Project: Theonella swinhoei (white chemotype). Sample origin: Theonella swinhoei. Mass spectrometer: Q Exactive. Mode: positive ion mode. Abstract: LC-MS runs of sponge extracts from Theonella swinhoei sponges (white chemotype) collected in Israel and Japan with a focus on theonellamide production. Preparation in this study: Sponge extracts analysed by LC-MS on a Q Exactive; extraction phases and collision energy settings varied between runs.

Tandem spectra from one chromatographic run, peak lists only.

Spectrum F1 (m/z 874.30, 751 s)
165.0698;14
166.0773;19
181.1008;41
194.0732;7
209.0958;100
210.0989;17
226.1225;9

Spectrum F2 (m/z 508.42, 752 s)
104.1073;63
121.0684;8
149.0634;3
184.0731;100
185.0768;5
195.0026;62
313.2735;20
490.3310;10
508.4202;63

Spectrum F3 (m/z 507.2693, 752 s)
104.1073;67
176.9920;8
184.0731;90
195.0026;100
313.2733;35
314.2771;7
490.3265;7
507.2666;11

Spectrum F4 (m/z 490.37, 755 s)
80.9482;5
85.0291;4
104.1069;3
184.0732;25
193.9780;3
300.2603;3
310.3100;28
314.2417;3
328.3204;100
328.3591;3
329.3225;19
472.3639;10
490.3725;17

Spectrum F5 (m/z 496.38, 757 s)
104.1073;47
115.0866;3
155.0102;4
184.0731;30
325.2730;100
496.3740;8

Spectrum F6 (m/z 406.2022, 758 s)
104.0709;6
195.0912;4
212.1179;100
213.1212;14
313.1444;9
406.2016;23

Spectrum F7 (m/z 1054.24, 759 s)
385.1867;27
403.1973;35
557.2516;25
575.2612;73
576.2656;25
603.2564;61
655.1863;52
665.1693;28
683.1793;100
684.1856;35
717.3352;37
797.2593;26
974.3132;37
1054.2346;22

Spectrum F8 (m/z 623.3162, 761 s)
69.0341;3
283.0183;100
284.0213;6
297.2418;12
341.3043;39
342.3085;8
623.3185;4

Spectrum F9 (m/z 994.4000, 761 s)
385.1844;15
403.1950;17
575.2614;51
576.2627;18
603.2567;45
655.1879;35
665.1691;21
683.1805;100
684.1827;32
717.3346;69
718.3358;26
797.2615;76
798.2625;28
914.4644;15

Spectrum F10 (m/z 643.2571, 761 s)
89.0600;4
195.0628;12
281.0993;34
299.1105;13
367.1357;47
367.3163;8
368.1383;11
385.1449;30
386.1480;4
453.1735;35
471.1830;20
539.2108;15
557.2188;18
643.2556;100

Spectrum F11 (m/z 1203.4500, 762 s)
280.1296;57
308.1251;100
379.1992;23
407.1933;96
557.2490;31
575.2590;32
603.2570;37
637.1748;25
655.1914;32
665.1686;90
683.1822;90
684.1771;29
717.3386;32
797.2603;39

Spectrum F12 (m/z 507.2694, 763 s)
86.0969;3
104.1072;85
132.1020;3
176.9922;8
184.0731;94
195.0027;100
313.2728;33
314.2767;9
490.3285;8
507.2668;10

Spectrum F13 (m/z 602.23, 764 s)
86.0969;6
95.0859;3
155.0099;4
173.0708;4
182.1537;12
280.1302;19
308.1251;11
341.3044;100
342.3077;32
343.3110;4
575.2607;4

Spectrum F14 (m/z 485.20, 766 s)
95.0859;4
109.1012;3
155.0100;4
295.1151;4
313.2729;100
314.2762;23
485.1978;16

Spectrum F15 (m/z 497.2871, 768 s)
69.0705;4
81.0704;4
83.0860;3
86.0968;3
95.0859;5
97.1016;5
104.1072;55
155.0102;7
184.0730;36
325.2729;100
326.2763;24

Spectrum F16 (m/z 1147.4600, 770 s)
92.1066;6
126.9232;1
146.0607;1
216.0992;1
541.6061;1
612.7230;1
647.1669;1
689.4108;1
868.4160;1
1119.4845;2
1120.2159;1
1120.4697;1
1145.4644;11
1147.4615;100

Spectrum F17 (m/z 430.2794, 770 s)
83.0497;3
85.0289;39
119.0857;5
133.0647;15
219.0859;26
221.1168;100
222.1201;16
277.1788;22
278.1828;4
395.2419;79
396.2459;21

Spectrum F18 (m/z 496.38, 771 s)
104.1073;50
155.0101;5
184.0731;30
325.2730;100
461.2653;4
496.3733;8

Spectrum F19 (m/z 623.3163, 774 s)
265.0083;3
283.0184;100
284.0226;8
297.2411;11
341.3042;31
342.3083;8

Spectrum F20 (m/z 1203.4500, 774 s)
280.1303;48
308.1257;100
393.1772;51
407.1938;47
557.2509;12
617.2671;11
665.1701;32
679.1842;33
683.1794;29
697.1938;41
731.3481;10
756.6465;9
797.2615;31
811.2706;10

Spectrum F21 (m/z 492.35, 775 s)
80.9481;2
104.1073;41
105.1105;2
115.0864;2
132.1017;10
184.0739;2
195.0026;8
352.2844;8
363.1724;6
451.1712;2
492.3524;100

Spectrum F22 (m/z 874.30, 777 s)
165.0695;13
166.0775;21
181.1009;37
191.0858;3
194.0720;4
209.0958;100
210.0990;19
226.1223;12

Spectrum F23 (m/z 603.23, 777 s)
86.0968;7
95.0859;3
97.0652;4
109.1014;4
155.0101;5
173.0708;6
182.1535;16
280.1302;22
308.1250;16
341.3044;55
342.3078;100
343.3105;17
417.2118;4
589.2772;4

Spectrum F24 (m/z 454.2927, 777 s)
58.0659;35
69.0456;10
80.9485;4
104.1073;77
155.0106;4
184.0731;100
185.0760;3
282.2789;17
299.2582;8
313.2743;11
436.2831;4
454.2932;11

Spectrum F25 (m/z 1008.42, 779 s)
417.2132;15
589.2767;42
617.2700;34
669.2038;33
683.1806;27
697.1971;100
698.1991;35
717.3325;18
731.3510;59
732.3516;25
797.2676;19
811.2781;68
812.2812;30
928.4849;18

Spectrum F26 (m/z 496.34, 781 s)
104.1073;44
155.0101;5
184.0731;30
325.2730;100
461.2654;4

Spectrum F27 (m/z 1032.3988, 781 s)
263.7795;3
335.8435;3
400.4664;3
481.8292;3
546.6403;3
576.7990;4
1030.3910;6
1032.3949;100

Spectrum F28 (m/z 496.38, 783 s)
104.1073;46
155.0102;5
184.0731;28
325.2729;100
496.3730;8

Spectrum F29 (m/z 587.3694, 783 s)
104.1073;5
142.0861;19
155.0101;4
169.0971;32
187.1073;55
205.1183;3
233.1128;100
234.1160;12
327.2890;12
513.3658;12
541.3635;5
559.3712;15
569.3620;4
587.3705;4

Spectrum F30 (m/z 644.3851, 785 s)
89.0603;18
92.1000;7
109.1018;4
133.0859;6
163.0597;5
211.2050;31
285.2415;100
286.2458;14
286.9897;59
303.2504;5
349.0063;5
367.3189;36
465.2362;5
568.2145;4

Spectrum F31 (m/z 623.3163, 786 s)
265.0081;4
283.0184;100
284.0210;7
297.2423;13
298.2457;3
341.3044;38
342.3079;9

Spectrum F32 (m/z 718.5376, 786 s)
58.0660;17
69.0707;7
71.0863;5
81.0704;12
95.0863;16
97.1019;16
123.1172;8
135.1162;5
239.2367;14
563.5034;100
564.5052;48
576.5122;33
577.5113;33
578.5204;6

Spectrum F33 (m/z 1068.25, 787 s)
270.1235;22
399.2017;33
571.2657;32
589.2771;60
590.2806;22
617.2726;57
618.2724;24
669.2046;44
697.2003;100
698.2046;33
731.3477;26
811.2788;23
988.3273;33
989.3309;24

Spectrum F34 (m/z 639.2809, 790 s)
88.0116;4
89.0602;9
104.1070;5
155.0104;7
184.0732;100
283.0181;8
298.9821;4
307.1572;4
312.2606;15
313.2739;36
323.8982;4
361.2740;6
477.2279;6
639.2836;20

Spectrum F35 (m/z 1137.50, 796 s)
228.1569;28
575.2619;21
589.2744;36
617.2714;34
669.2055;25
679.1868;22
683.1824;40
697.1970;100
698.1989;29
717.3349;21
731.3510;31
797.2554;26
811.2777;42
893.3196;41

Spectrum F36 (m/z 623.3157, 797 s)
265.0093;3
283.0184;100
284.0218;5
297.2420;15
341.3048;33
342.3076;6

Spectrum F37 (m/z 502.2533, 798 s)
313.2730;100
314.2758;22
371.1854;5
379.2448;5
441.2008;17
459.2106;71
460.2150;20

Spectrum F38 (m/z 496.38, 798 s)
104.1073;55
155.0101;5
184.0731;30
325.2730;100
459.3161;7
461.2651;4
496.3819;11

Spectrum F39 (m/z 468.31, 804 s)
83.0861;5
89.0602;5
104.1073;71
109.1017;5
133.0857;5
155.0100;31
184.0730;100
295.2819;5
313.2732;89
314.2759;23
327.2885;17
395.2184;27
396.2225;11
449.2677;12

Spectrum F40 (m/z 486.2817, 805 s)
57.0707;4
71.0861;3
83.0860;4
85.1019;3
95.0859;5
104.0709;51
109.1013;5
123.1167;3
155.0102;5
285.2414;4
313.2730;100
314.2765;28
315.2792;3

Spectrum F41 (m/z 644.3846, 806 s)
85.0289;4
91.0396;7
95.0859;3
127.0385;5
145.0492;7
163.0598;8
211.2052;32
212.2089;4
229.2159;4
285.2418;100
286.2449;16
286.9896;10
303.2522;12
367.3195;8

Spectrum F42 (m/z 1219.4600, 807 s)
214.1544;18
221.1285;25
280.1303;58
308.1252;100
379.1984;17
407.1945;39
417.2118;16
571.2661;19
589.2760;33
590.2819;16
617.2708;24
671.1992;17
681.1859;22
699.1948;36

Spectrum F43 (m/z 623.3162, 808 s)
184.0731;4
265.0085;5
283.0184;100
284.0221;7
297.2424;13
341.3044;36
342.3080;6

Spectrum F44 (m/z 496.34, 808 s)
104.1073;45
117.0547;3
155.0102;6
184.0732;27
325.2731;100
461.2673;3

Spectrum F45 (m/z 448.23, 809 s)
111.0443;3
129.0548;5
133.0648;100
134.0679;9
151.0752;6
279.1222;15
297.1328;58
298.1366;11
405.2022;7

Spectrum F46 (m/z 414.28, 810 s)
115.0867;20
119.0703;5
149.0595;6
219.1740;8
267.1222;93
268.1255;15
285.1326;100
286.1360;16
323.1846;27
324.1882;6
341.1951;15
342.1986;3
379.3305;4
397.3418;3

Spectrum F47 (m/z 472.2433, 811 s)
73.0290;5
81.0706;4
92.0986;4
95.0859;4
104.1073;4
109.1018;3
111.1174;3
155.0102;4
299.2573;100
300.2602;22
411.1898;11
429.2001;78
430.2041;13
435.2049;5

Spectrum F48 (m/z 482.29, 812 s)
81.0704;4
95.0859;5
104.1073;8
109.1013;4
184.0730;10
335.1523;5
341.2679;100
342.2715;25
435.2046;20
436.2079;7

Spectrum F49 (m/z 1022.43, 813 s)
270.1248;11
571.2651;11
589.2759;42
617.2742;45
618.2767;13
651.1990;11
669.2061;40
697.1958;100
698.2054;41
699.1925;14
731.3489;89
811.2747;61
812.2825;17
813.2770;15

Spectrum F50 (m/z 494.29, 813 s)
76.0762;3
104.1073;60
184.0731;100
185.0768;19
195.0029;13
294.2788;4

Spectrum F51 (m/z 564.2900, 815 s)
89.0602;4
104.1075;8
133.0859;3
184.0731;50
311.2565;12
312.2607;3
313.2739;3
381.2620;3
443.2170;10
461.2268;100
462.2298;23
523.2374;5

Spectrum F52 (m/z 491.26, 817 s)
104.1072;8
184.0730;100
491.2604;37

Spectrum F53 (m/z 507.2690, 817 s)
104.1073;41
162.0761;9
168.0781;3
176.9919;7
184.0730;69
195.0026;100
313.2726;41
314.2769;9
367.3185;11
490.3278;6
507.2690;13

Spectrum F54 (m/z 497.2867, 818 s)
81.0704;4
83.0859;3
86.0970;4
95.0861;5
97.1015;3
104.1073;53
105.1105;4
121.1014;3
155.0103;7
184.0732;33
251.2372;3
325.2731;100
326.2764;22

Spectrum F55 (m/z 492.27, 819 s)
86.0970;3
104.1073;11
184.0731;100
185.0766;5
449.2271;3
474.2973;3

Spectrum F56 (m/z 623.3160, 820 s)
184.0733;6
265.0081;5
283.0185;100
284.0219;7
297.2419;16
341.3042;35
342.3077;7

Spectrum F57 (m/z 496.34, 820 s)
95.0858;3
104.1073;46
155.0100;5
184.0731;27
322.2445;4
325.2730;100
461.2655;3

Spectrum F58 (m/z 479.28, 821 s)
86.0971;3
104.1073;34
155.0099;5
184.0731;100
323.2572;12
324.2604;3
325.2726;19
326.2760;4
462.2977;7

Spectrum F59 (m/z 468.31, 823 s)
89.0601;4
104.1072;17
155.0101;10
184.0731;100
185.0759;4
313.2731;33
314.2758;9
327.2888;6
449.2650;5

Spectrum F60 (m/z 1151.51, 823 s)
399.2031;10
589.2796;42
617.2735;17
669.2011;14
679.1877;33
697.1953;100
698.1987;27
713.6860;11
731.3524;40
811.2775;45
812.2846;13
849.4009;15
907.3341;34
1015.2139;12

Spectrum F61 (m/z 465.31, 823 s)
294.2781;10
309.2425;4
324.2891;100
325.2926;25
385.2924;13

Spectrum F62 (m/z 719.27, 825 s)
109.1014;5
237.0097;16
239.2365;7
311.2572;10
391.0131;12
409.0230;78
410.0262;8
563.5026;100
564.5069;47
565.5110;11
576.5032;10
577.5162;27
578.5208;11

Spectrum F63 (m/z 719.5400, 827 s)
237.0092;14
239.2355;5
311.2567;7
391.0136;12
409.0229;63
410.0275;6
563.5027;100
564.5070;60
565.5088;16
577.5154;26
578.5205;14

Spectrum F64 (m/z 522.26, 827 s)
86.0972;4
104.1073;70
120.9662;9
164.0082;15
168.0788;3
184.0731;100
185.0762;5
359.2573;5
381.2386;11
382.2433;3
479.2175;18
480.2198;5
504.3458;10
505.3486;4

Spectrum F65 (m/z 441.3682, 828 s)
58.0658;6
70.0657;14
115.0867;100
116.0709;5
116.0903;6
285.2423;9
286.2441;4
299.2572;13
405.3477;6
423.3573;4
441.3692;4

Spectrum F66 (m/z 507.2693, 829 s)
104.1073;37
176.9920;8
184.0732;85
195.0028;100
313.2731;36
314.2768;9
344.3509;3
367.3193;12
463.2345;4
507.2687;14

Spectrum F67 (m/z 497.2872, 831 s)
69.0707;3
81.0704;4
95.0860;4
104.1073;58
105.1106;5
155.0101;8
184.0731;31
251.2360;3
325.2730;100
326.2765;23

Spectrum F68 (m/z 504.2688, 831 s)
341.2678;4
381.2603;5
443.2162;20
444.2182;5
461.2267;100
462.2303;23
504.2688;5

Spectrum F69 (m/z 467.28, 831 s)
104.1074;14
155.0102;5
184.0731;100
313.2729;16
314.2761;4
450.2973;4

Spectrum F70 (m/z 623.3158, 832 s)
71.0864;3
184.0735;4
283.0183;100
284.0228;8
297.2430;18
341.3044;40
342.3093;9

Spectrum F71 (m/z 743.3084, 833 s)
195.0025;74
281.0992;23
295.1149;18
299.1098;9
367.1359;19
381.1505;28
385.1450;18
399.1631;18
467.1848;34
485.2004;17
553.2236;29
603.5314;17
639.2585;16
743.3097;100

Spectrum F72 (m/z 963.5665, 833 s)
104.1074;6
155.0105;20
173.0196;5
207.2105;13
235.2055;4
239.2364;19
337.2398;4
341.2684;100
342.2715;7
389.2092;6
421.2338;80
422.2365;6
464.2761;9
482.2886;14

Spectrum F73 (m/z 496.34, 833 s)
95.0858;4
104.1073;55
105.1106;4
155.0099;4
184.0731;29
325.2729;100
341.2677;16
342.2719;4
461.2642;3

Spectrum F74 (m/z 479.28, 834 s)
86.0971;4
104.1073;68
155.0101;5
184.0731;100
323.2576;8
325.2728;18
326.2763;4
462.2971;13

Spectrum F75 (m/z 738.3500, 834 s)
155.0700;25
169.0856;7
173.0805;6
237.2200;3
241.1069;4
259.1172;5
311.2570;4
549.4871;100
550.4904;39

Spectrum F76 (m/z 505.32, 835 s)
87.0444;6
89.0602;4
103.0581;4
121.0683;18
149.0631;14
184.0731;5
311.2587;4
381.2597;4
443.2161;21
444.2191;6
461.2267;100
462.2300;29
463.2318;8
505.3208;49

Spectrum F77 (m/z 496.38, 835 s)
81.0704;3
95.0859;4
104.1073;49
155.0103;5
184.0732;27
248.2091;3
325.2730;100
341.2680;20
342.2711;6

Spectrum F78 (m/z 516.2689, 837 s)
104.0709;5
104.1072;5
145.9973;3
184.0728;4
326.2775;3
393.2604;5
455.2155;19
456.2196;7
473.2266;100
474.2300;25
516.2684;7

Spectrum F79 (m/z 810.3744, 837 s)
69.0341;100
87.0447;4
155.0700;90
173.0809;11
191.0910;3
241.1073;10
259.1179;12
345.1553;4

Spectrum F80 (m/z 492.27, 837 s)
86.0969;5
104.1073;77
105.1106;4
184.0731;100
185.0766;5
449.2268;15
450.2304;3
474.2973;12
475.3002;3

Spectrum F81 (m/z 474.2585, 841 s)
120.9662;80
145.9975;6
164.0081;79
195.0024;4
311.2574;100
312.2609;22
333.2395;13
334.2424;3
363.1715;5
431.2160;70
432.2199;18
474.2585;7

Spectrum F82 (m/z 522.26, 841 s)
86.0968;4
104.1073;69
105.1108;4
184.0731;100
185.0765;5
381.2392;5
419.2162;19
420.2202;3
461.2052;16
462.2080;4
479.2163;74
480.2204;20
504.3434;10
522.2615;9

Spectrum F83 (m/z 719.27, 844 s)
237.0098;44
311.2583;8
329.0567;23
391.0117;20
409.0229;50
410.0271;5
563.5028;100
564.5065;51
565.5099;13
576.5060;11
577.5148;31
578.5215;12
701.2612;6
719.2732;24

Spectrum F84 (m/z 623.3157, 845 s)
283.0182;100
284.0221;7
297.2416;20
341.3041;36
342.3075;8
443.2534;12
623.3161;10

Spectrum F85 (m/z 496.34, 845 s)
95.0860;3
104.1073;51
105.1105;3
155.0102;6
184.0731;27
325.2730;100

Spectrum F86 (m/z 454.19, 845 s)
69.0455;4
282.2792;4
299.2570;3
311.2575;18
312.2608;100
313.2638;20
454.1907;42

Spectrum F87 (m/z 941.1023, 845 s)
147.1163;9
149.1321;10
183.1372;10
229.1553;10
231.0424;8
263.2002;9
461.5042;9
556.9689;10
569.3366;100
570.3393;14
758.4534;21
828.5319;31
829.5295;15
856.5276;14

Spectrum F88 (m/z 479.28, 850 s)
81.0705;3
95.0857;3
104.1074;68
155.0101;16
168.0782;3
184.0733;100
285.2412;4
325.2729;44
326.2770;9
377.1545;12
461.2659;3
462.2990;15

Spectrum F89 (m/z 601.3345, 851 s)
57.0706;4
71.0862;4
85.1017;4
95.0859;4
155.0101;14
341.3044;100
342.3077;22

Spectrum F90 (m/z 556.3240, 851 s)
56.0503;4
95.0860;4
104.0709;100
355.2836;48
356.2872;12

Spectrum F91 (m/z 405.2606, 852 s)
195.0926;4
212.1179;77
313.1440;6
405.2621;100
